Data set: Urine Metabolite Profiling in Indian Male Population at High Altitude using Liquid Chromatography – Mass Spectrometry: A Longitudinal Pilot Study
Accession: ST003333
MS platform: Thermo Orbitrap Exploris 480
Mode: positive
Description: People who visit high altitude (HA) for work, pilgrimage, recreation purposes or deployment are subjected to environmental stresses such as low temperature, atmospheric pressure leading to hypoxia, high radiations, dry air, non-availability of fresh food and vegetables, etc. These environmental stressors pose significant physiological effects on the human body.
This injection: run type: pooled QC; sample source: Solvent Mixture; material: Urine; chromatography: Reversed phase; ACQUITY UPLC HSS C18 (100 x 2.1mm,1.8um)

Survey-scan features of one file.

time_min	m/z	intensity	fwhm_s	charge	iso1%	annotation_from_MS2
4.93	335.0674	3.0e7	4	1	16
4.93	208.0428	2.7e7	4	1	11
4.95	368.2296	3.6e7	4	1	16
4.96	190.0499	4.0e8	5	1	10
4.96	162.0551	4.4e7	9	1	9	C9H8NO2+
4.96	192.0657	2.5e7	3	1	13
4.98	247.1442	6.2e8	5	1	16	Hypaphorine, C14H18N2O2 [M+H]+
4.98	188.0707	2.1e8	5	1	11
5.03	300.1807	3.2e7	4	1	21	C15H26NO5+
5.03	314.1965	2.2e7	5	1	19
5.04	105.0335	5.0e8	4	1	8
5.04	295.1291	5.5e7	5	1	17
5.06	180.0655	8.0e8	6	1	10	C9H10NO3+
5.06	354.1550	4.1e7	4	1	19	C17H24NO7+
5.08	105.0335	5.4e8	5	1	7
5.09	246.1701	5.8e8	6	1	13
5.09	134.0601	2.3e7	5	1	9
5.11	197.1286	2.7e7	5	1	12	C10H17N2O2+
5.12	174.1126	2.3e7	4	1	8	C8H16NO3+
5.16	250.1803	6.3e7	4	1	14	C15H24NO2+
5.16	245.0922	5.4e7	5	1	14
5.16	302.1964	4.3e7	8	1	14	CAR 8:1;O, C15H27NO5 [M+H]+
5.16	130.0499	2.3e7	4	-	-	C5H8NO3+
5.17	243.1340	7.2e8	5	1	12	C11H19N2O4+
5.17	114.0662	1.6e8	16	-	-	C4H8N3O+
5.17	226.1076	3.0e7	5	1	13
5.20	346.2227	5.5e7	5	1	18	CAR 10:1;O2, C17H31NO6 [M+H]+
5.20	316.1756	5.4e7	5	1	19	CAR 8:2;O2, C15H25NO6 [M+H]+
5.22	129.0659	5.8e7	7	1	6
5.22	287.1004	4.9e7	9	1	13
5.25	265.1181	5.3e9	6	1	14	Phenylacetylglutamine, C13H16N2O4 [M+H]+
5.25	248.0918	2.6e8	6	1	12
5.25	529.2295	1.4e8	6	1	26	C26H33N4O8+
5.25	247.1078	1.3e8	6	1	13
5.25	378.1775	6.6e7	6	1	19
5.25	129.0661	5.6e7	4	1	6
5.25	551.2115	4.7e7	6	1	30	C26H32N4NaO8+
5.25	136.0757	3.3e7	5	1	8
5.25	266.1156	2.5e7	6	-	-
5.27	296.2145	2.9e7	4	2	36
5.29	456.2165	4.3e8	5	1	24
5.29	192.1053	3.0e8	4	1	7	C8H18NO2S+
5.29	175.0788	1.5e8	4	1	10	C8H15O2S+
5.30	481.2085	3.2e7	4	-	-
5.32	338.0872	2.7e7	4	1	15
5.32	217.0973	2.4e7	4	-	-
5.35	263.1028	1.5e8	5	1	13	C13H15N2O4+
5.35	105.0335	2.5e7	6	-	-
5.37	360.2020	4.2e7	5	1	17	C17H30NO7+
5.37	226.1075	3.1e7	3	1	26	C11H16NO4+
5.40	243.1339	9.7e8	5	1	12	C11H19N2O4+
5.40	226.1075	6.8e7	3	1	12	C11H16NO4+
5.40	225.1235	2.9e7	6	1	10
5.40	129.0659	2.6e7	6	-	-
5.42	114.0662	1.5e8	9	-	-	C4H8N3O+
5.42	266.1388	1.3e8	5	1	15	Benzoyl-carnitine, C14H20NO4 [M]+
5.42	388.2545	2.3e7	4	1	21
5.43	300.1807	5.4e7	6	1	15	CAR 8:2;O, C15H25NO5 [M+H]+
5.45	318.1912	3.4e8	4	1	16	CAR 8:1;O2, C15H27NO6 [M+H]+
5.46	303.1011	3.5e7	5	1	12	C12H19N2O5S+
5.48	114.0662	1.5e8	6	-	-
5.48	246.1702	3.5e7	4	1	14	C12H24NO4+
5.48	289.1396	3.2e7	4	1	14
5.50	459.1298	2.5e7	4	1	15
5.53	207.1381	2.7e7	3	1	25	C13H19O2+
5.53	390.1399	2.2e7	5	1	17
5.56	258.1701	1.5e8	5	1	13	CAR 6:1, C13H23NO4 [M+H]+
5.56	401.1810	6.1e7	5	1	22
5.59	275.1062	4.2e7	5	1	12	C11H19N2O4S+
5.63	177.0547	1.4e8	4	1	11
5.63	263.1392	6.3e7	5	1	14
5.63	252.0868	5.1e7	5	1	12	C12H14NO5+
5.64	330.1913	1.3e8	5	1	17	CAR 9:2;O2, C16H27NO6 [M+H]+
5.66	390.1399	2.3e7	5	1	15	C16H24NO10+
5.66	432.2808	2.2e7	4	1	20
5.69	340.1758	4.9e7	4	1	17
5.69	396.1869	4.1e7	5	1	18	C16H30NO10+
5.69	341.1711	2.3e7	4	1	19
5.71	279.1341	8.2e7	5	1	15	C14H19N2O4+
5.71	276.1266	6.8e7	4	1	11	C12H22NO4S+
5.71	243.1341	2.3e7	6	1	13	C11H19N2O4+
5.71	361.1497	2.2e7	6	1	20	C16H25O9+
5.72	220.0606	4.9e7	3	1	14	C11H10NO4+
5.74	304.1292	3.0e8	5	1	17
5.74	243.1229	5.7e7	5	1	12	C12H19O5+
5.74	278.1600	2.4e7	4	-	-	C12H24NO6+
5.76	114.0662	1.4e8	8	-	-
5.76	422.2025	3.1e7	6	1	19	C18H32NO10+
5.76	318.2277	2.4e7	5	1	16	CAR 9:0;O, C16H31NO5 [M+H]+
5.79	302.1963	1.9e8	7	1	16	C15H28NO5+
5.79	135.0441	5.5e7	5	1	8
5.79	550.2321	3.8e7	5	1	25
5.79	210.0762	2.6e7	5	1	11	C10H12NO4+
5.80	340.1756	1.4e8	6	1	19	C17H26NO6+
5.80	280.1215	2.7e7	5	1	11	C11H22NO5S+
5.80	292.1579	2.2e7	5	1	15
5.82	245.1497	2.5e8	5	1	12	C11H20N2O4 [M+H]+
5.82	330.1914	3.1e7	10	1	17	CAR 9:2;O2, C16H27NO6 [M+H]+
5.82	276.1266	3.0e7	5	-	-	C12H22NO4S+
5.82	130.0499	2.2e7	7	1	5
